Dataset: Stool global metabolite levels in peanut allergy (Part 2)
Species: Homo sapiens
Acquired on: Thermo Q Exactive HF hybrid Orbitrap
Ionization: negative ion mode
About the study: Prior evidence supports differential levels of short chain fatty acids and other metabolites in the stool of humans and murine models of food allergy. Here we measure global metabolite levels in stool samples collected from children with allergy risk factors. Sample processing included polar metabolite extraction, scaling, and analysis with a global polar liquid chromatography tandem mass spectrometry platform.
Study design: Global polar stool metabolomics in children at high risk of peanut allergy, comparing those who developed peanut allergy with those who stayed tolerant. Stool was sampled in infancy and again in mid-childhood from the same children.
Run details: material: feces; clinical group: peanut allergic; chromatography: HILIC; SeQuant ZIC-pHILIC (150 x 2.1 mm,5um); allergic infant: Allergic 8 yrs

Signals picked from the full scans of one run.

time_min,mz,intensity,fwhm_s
5.05,168.066,8.5e4,21
5.05,241.071,7.5e4,33
5.05,87.008,6.8e4,26
5.05,139.039,6.8e4,22
5.05,237.113,5.8e4,13
5.05,277.129,5.5e4,15
5.05,178.442,5.5e4,7
5.05,165.091,5.5e4,27
5.05,378.203,5.4e4,16
5.05,106.040,5.4e4,8
5.05,145.751,5.0e4,24
5.05,193.115,4.5e4,17
5.05,187.097,4.4e4,7
5.05,181.050,4.2e4,15
5.05,287.150,4.1e4,26
5.07,166.054,1.5e5,25
5.07,369.176,1.5e5,38
5.07,143.107,1.5e5,22
5.07,85.028,1.3e5,31
5.07,168.030,8.3e4,20
5.07,180.015,8.0e4,26
5.07,87.073,6.2e4,15
5.07,145.050,5.9e4,25
5.07,155.034,5.6e4,11
5.07,224.092,5.5e4,25
5.07,211.061,5.3e4,14
5.07,156.097,4.1e4,33
5.07,152.071,4.1e4,7
5.07,239.630,4.0e4,18
5.09,301.202,1.3e5,27
5.09,73.028,1.2e5,95
5.09,114.055,8.5e4,7
5.09,137.024,7.4e4,5
5.09,209.092,6.5e4,26
5.09,111.044,5.4e4,29
5.09,167.979,5.1e4,13
5.11,144.975,1.5e5,9
5.11,129.055,1.4e5,13
5.11,125.010,1.2e5,6
5.11,184.109,7.6e4,35
5.11,129.091,5.5e4,8
5.11,215.128,4.6e4,47
5.14,99.044,2.4e5,17
5.14,148.069,1.8e5,20
5.14,193.994,1.0e5,15
5.14,121.029,9.9e4,32
5.14,210.610,6.7e4,39
5.14,187.061,6.2e4,18
5.14,257.066,6.1e4,34
5.14,197.092,5.2e4,22
5.14,123.901,5.1e4,16
5.14,147.034,4.8e4,18
5.14,143.088,4.7e4,16
5.14,471.233,4.3e4,15
5.14,193.053,4.2e4,20
5.16,295.139,9.9e4,33
5.16,181.061,8.6e4,34
5.16,245.066,6.4e4,37
5.16,206.123,6.1e4,21
5.16,197.045,4.1e4,10
5.18,83.013,1.8e5,30
5.18,157.050,1.1e5,23
5.18,210.077,8.7e4,10
5.18,181.593,8.4e4,6
5.18,88.062,7.4e4,25
5.18,164.083,5.8e4,6
5.18,242.103,5.7e4,12
5.18,337.150,5.3e4,28
5.18,166.058,4.5e4,6
5.18,97.028,4.4e4,17
5.18,137.071,3.9e4,9
5.20,150.097,2.3e5,14
5.20,144.974,1.7e5,12
5.20,196.061,1.7e5,32
5.20,235.072,1.4e5,28
5.20,101.023,8.4e4,29
5.20,147.097,6.5e4,14
5.20,268.119,6.0e4,14
5.20,257.631,5.8e4,5
5.20,201.113,4.8e4,9
5.20,269.176,4.6e4,27
5.20,311.186,4.6e4,37
5.20,170.045,4.4e4,10
5.20,341.196,4.4e4,11
5.22,99.044,2.3e5,18
5.22,225.087,1.1e5,98
5.22,129.055,9.9e4,12
5.22,139.039,8.8e4,10
5.22,232.138,7.0e4,32
5.22,154.423,4.9e4,24
5.22,166.046,4.7e4,25
5.22,179.114,4.5e4,25
5.24,100.984,2.6e5,20
5.24,114.569,1.5e5,14
5.24,143.034,8.7e4,29
5.24,181.061,8.0e4,17
5.24,171.029,6.0e4,29
5.24,198.107,5.3e4,5
5.24,123.901,5.0e4,9
5.24,160.069,5.0e4,25
5.24,268.168,5.0e4,10
5.24,194.081,4.6e4,26
5.24,149.586,4.4e4,10
5.26,234.610,2.2e5,24
5.26,169.770,1.6e5,27
5.26,255.160,1.6e5,33
5.26,190.053,1.5e5,14
5.26,331.118,1.3e5,26
5.26,360.151,1.1e5,24
5.26,221.103,1.1e5,43
5.26,422.229,9.4e4,29
5.26,157.050,8.2e4,7
5.26,130.086,7.0e4,12
5.26,116.071,6.4e4,21
5.26,262.094,6.0e4,36
5.26,186.076,5.6e4,38
5.26,80.011,5.5e4,38
5.26,142.081,5.2e4,16
5.26,242.152,4.6e4,16
5.26,261.097,4.3e4,10
5.26,160.761,4.0e4,10
5.28,157.123,1.7e5,12
5.28,156.066,1.6e5,31
5.28,154.087,1.5e5,22
5.28,114.055,1.3e5,11
5.28,115.075,1.3e5,33
5.28,169.098,9.1e4,17
5.28,281.139,7.9e4,39
5.28,255.087,7.9e4,8
5.28,135.044,6.1e4,12
5.28,135.073,5.8e4,29
5.28,171.138,5.6e4,9
5.28,158.082,5.5e4,23
5.28,157.061,5.4e4,9
5.28,299.186,5.1e4,9
5.28,386.124,4.7e4,8
5.28,97.028,4.3e4,22
5.28,261.134,4.3e4,8
5.31,180.066,7.1e4,11
5.31,183.065,6.9e4,32
5.31,300.181,6.4e4,40
5.31,486.224,5.9e4,13
5.31,511.327,5.6e4,29
5.31,139.039,5.3e4,14
5.31,171.138,4.6e4,29
5.31,92.020,4.4e4,22
5.31,169.086,4.3e4,35
5.33,319.137,9.5e4,26
5.33,254.152,8.9e4,28
5.33,182.081,8.9e4,45
5.33,517.250,8.7e4,24
5.33,200.092,6.4e4,10
5.33,287.186,6.2e4,24
5.33,161.098,6.2e4,15
5.33,169.050,5.7e4,41
5.33,319.130,5.4e4,31
5.33,239.630,5.0e4,19
5.33,133.990,4.1e4,14
5.35,144.975,1.6e5,10
5.35,114.935,4.8e4,12
5.35,145.050,4.7e4,14
5.35,230.103,4.5e4,43
5.35,145.086,4.3e4,8
5.35,139.059,4.1e4,5
5.37,99.044,1.7e5,12
5.37,133.991,1.0e5,16
5.37,126.016,9.4e4,19
5.37,170.104,7.4e4,23
5.37,224.056,6.8e4,30
5.37,735.328,5.7e4,66
5.37,210.077,5.6e4,15
5.37,552.268,5.5e4,16
5.37,116.071,5.1e4,10
5.37,193.107,4.3e4,11
5.37,80.964,4.1e4,8
5.40,235.072,1.1e5,30
5.40,236.120,1.0e5,33
5.40,169.098,1.0e5,17
5.40,90.970,9.0e4,38
5.40,157.050,7.3e4,8
5.40,130.086,6.1e4,14
5.40,479.264,5.6e4,40
5.40,88.039,4.8e4,15
5.40,263.092,4.5e4,31
5.40,355.151,4.2e4,12
5.40,123.901,4.0e4,11
5.42,142.081,7.4e4,22
5.42,151.754,5.1e4,8
5.42,242.152,4.9e4,6
5.42,301.108,4.6e4,6
5.42,143.089,4.6e4,21
5.42,168.426,4.4e4,5
5.42,255.098,4.2e4,22
5.44,169.770,1.9e5,22
5.44,184.109,5.6e4,36
5.44,85.028,5.1e4,18
5.44,122.024,4.4e4,22
5.47,472.245,2.0e5,30
5.47,180.066,6.5e4,16
5.47,149.586,5.0e4,14
5.47,329.183,4.5e4,34
5.47,126.951,4.4e4,18
5.47,153.066,4.4e4,17
5.47,255.662,4.2e4,23
5.49,154.014,2.1e5,15
5.49,126.952,1.7e5,11
5.49,227.067,9.5e4,32
5.49,154.087,8.8e4,12
5.49,119.016,8.3e4,8
5.49,166.050,6.3e4,27
5.49,124.039,5.4e4,10
5.49,135.044,5.4e4,10
5.49,254.103,4.6e4,19
5.49,235.170,4.4e4,50
5.49,157.050,4.2e4,33
5.51,258.047,9.9e4,22
5.51,194.082,4.5e4,18
5.56,190.054,1.5e5,25
5.56,229.082,4.2e4,37
5.56,123.901,4.1e4,9
5.56,127.039,4.0e4,36
5.58,114.045,6.2e4,23
5.58,99.044,4.6e4,8
5.60,196.055,7.8e4,32
5.60,114.089,6.5e4,7
5.60,149.587,4.0e4,8
5.62,362.077,1.9e5,19
5.62,160.426,1.0e5,32
5.62,145.751,6.6e4,17
5.62,275.096,4.9e4,31
5.62,93.018,4.3e4,13
5.62,234.611,4.3e4,8
5.64,209.012,1.0e5,19
5.64,135.073,6.7e4,14
5.64,180.066,6.5e4,17
5.67,174.077,2.0e5,24
5.67,391.112,1.3e5,27
5.67,113.060,1.3e5,11
5.67,154.087,9.3e4,19
5.67,143.034,9.3e4,42
5.67,124.040,8.9e4,11
5.67,169.098,8.7e4,23
5.67,126.016,7.6e4,22
5.67,161.045,7.4e4,26
5.67,163.061,7.2e4,25
5.67,96.969,6.2e4,37
5.67,114.090,6.1e4,26
5.67,144.045,4.3e4,6
5.67,225.076,4.0e4,36
5.69,195.066,2.0e5,26
5.69,202.071,1.2e5,53
5.69,146.423,8.5e4,21
5.69,131.082,7.9e4,16
5.69,220.139,5.7e4,17
5.69,209.081,4.4e4,30
5.72,110.998,2.2e5,7
5.72,138.019,5.6e4,8
5.72,170.105,4.0e4,29
5.74,264.051,6.5e4,22
5.74,143.089,5.7e4,20
5.74,123.901,4.8e4,12
5.74,135.044,4.4e4,25
5.74,164.986,4.0e4,15
5.76,192.068,2.4e5,33
5.76,203.055,1.4e5,53
5.76,211.083,1.1e5,24
5.76,385.143,1.0e5,54
5.76,143.045,1.0e5,14
5.76,143.089,9.1e4,22
5.76,231.087,6.8e4,77
5.76,180.084,6.7e4,33
5.76,201.040,6.5e4,40
5.76,116.071,5.5e4,21
5.76,311.125,5.0e4,23
5.76,175.774,4.1e4,20
5.76,179.034,3.9e4,19
5.78,174.084,1.4e5,18
5.78,241.144,1.3e5,68
5.78,255.088,1.3e5,21
5.78,112.016,1.1e5,15
5.78,258.048,9.8e4,18
5.78,364.196,9.0e4,24
5.78,228.087,8.4e4,31
5.78,273.098,7.6e4,26
5.78,144.045,7.6e4,9
5.78,124.040,7.0e4,18
5.78,147.066,6.6e4,10
5.78,219.131,6.5e4,36
5.78,361.176,5.5e4,35
5.78,160.761,5.3e4,22
5.78,116.071,5.3e4,18
5.78,254.103,4.9e4,39
5.78,210.088,4.5e4,27
5.78,205.061,4.4e4,23
5.78,169.050,4.3e4,26
5.78,205.115,4.1e4,54
5.78,98.024,4.0e4,27
5.80,93.033,2.0e5,59
5.80,167.045,1.9e5,21
5.80,117.055,1.7e5,20
5.80,115.076,1.2e5,18
5.80,126.016,9.2e4,15
5.80,231.051,8.6e4,25
5.80,153.018,7.6e4,8
5.80,276.058,6.4e4,12
5.80,214.108,6.3e4,12
5.80,151.754,6.0e4,14
5.80,88.047,5.7e4,8
5.80,114.935,5.4e4,8
5.80,249.087,5.3e4,13
5.80,196.061,5.0e4,16
5.80,136.076,4.7e4,23
5.80,173.081,4.2e4,32
5.80,297.170,4.1e4,22
5.83,151.012,1.2e5,15
5.83,349.177,1.2e5,29
5.83,179.092,1.1e5,20
5.83,121.029,1.0e5,26
5.83,187.061,1.0e5,8
5.83,130.087,6.7e4,29
5.83,138.019,6.0e4,14
5.83,176.092,5.3e4,22
5.83,223.047,4.6e4,15
5.83,129.055,4.5e4,27
5.85,214.072,1.8e5,26
5.85,115.039,1.5e5,23
5.85,182.045,1.3e5,22
5.85,159.029,1.2e5,18
5.85,103.058,9.7e4,14
5.85,166.025,9.0e4,18
5.85,145.751,8.2e4,23
5.85,175.061,8.1e4,33
5.85,159.755,6.4e4,15
5.85,153.019,6.0e4,15
5.85,483.296,5.4e4,63
5.85,531.228,5.0e4,19
5.85,195.002,4.9e4,21
5.85,276.108,4.5e4,29
5.85,247.083,4.4e4,11
5.85,143.046,4.2e4,7
5.85,210.088,4.0e4,23
5.87,188.092,1.0e5,20
5.87,112.016,9.2e4,13
5.87,165.055,8.1e4,22
5.87,146.423,7.4e4,20
5.87,201.077,5.8e4,19
5.87,171.102,5.4e4,30
5.87,92.020,5.1e4,22
5.87,185.064,4.7e4,10
5.87,223.080,4.6e4,19
5.87,189.090,4.5e4,10
5.87,130.050,4.4e4,17
5.90,168.066,1.1e5,29
5.90,189.076,6.3e4,23
5.90,96.969,6.1e4,68
5.90,154.050,6.1e4,15
5.90,151.082,6.0e4,24
5.90,220.138,5.6e4,30
5.90,232.028,5.3e4,13
5.90,105.000,5.3e4,15
5.90,101.024,5.1e4,14
5.92,156.066,1.1e5,24
5.92,113.023,1.0e5,22
5.92,215.021,8.8e4,21
5.92,144.045,8.4e4,7
5.92,135.073,8.4e4,21
5.92,154.087,7.3e4,20
5.92,299.125,6.2e4,30
5.92,135.044,5.5e4,22
5.92,210.040,5.1e4,16
5.92,129.055,4.4e4,28
5.92,197.045,4.2e4,36
5.95,226.072,2.5e5,22
5.95,160.427,1.2e5,25
5.95,287.092,1.1e5,24
5.95,103.058,1.1e5,16
5.95,265.071,9.4e4,24
5.95,216.087,6.9e4,32
5.95,159.085,5.3e4,19
5.95,147.066,4.5e4,13
5.95,95.979,4.1e4,19
5.97,112.039,6.9e4,25
5.97,157.014,6.9e4,12
5.97,142.050,5.5e4,10
5.97,142.081,4.9e4,16
5.99,103.020,8.6e4,22
5.99,209.092,6.7e4,30
5.99,154.050,4.9e4,6
5.99,181.594,4.1e4,8
6.01,104.042,1.6e5,6
6.01,133.050,1.5e5,11
6.01,180.084,5.7e4,19
6.01,131.097,5.6e4,25
6.01,216.013,5.5e4,20
6.01,211.047,4.7e4,21
6.03,113.060,1.8e5,29
6.03,157.123,1.4e5,55
6.03,132.074,1.3e5,24
6.03,176.038,1.0e5,24
6.03,144.045,6.5e4,6
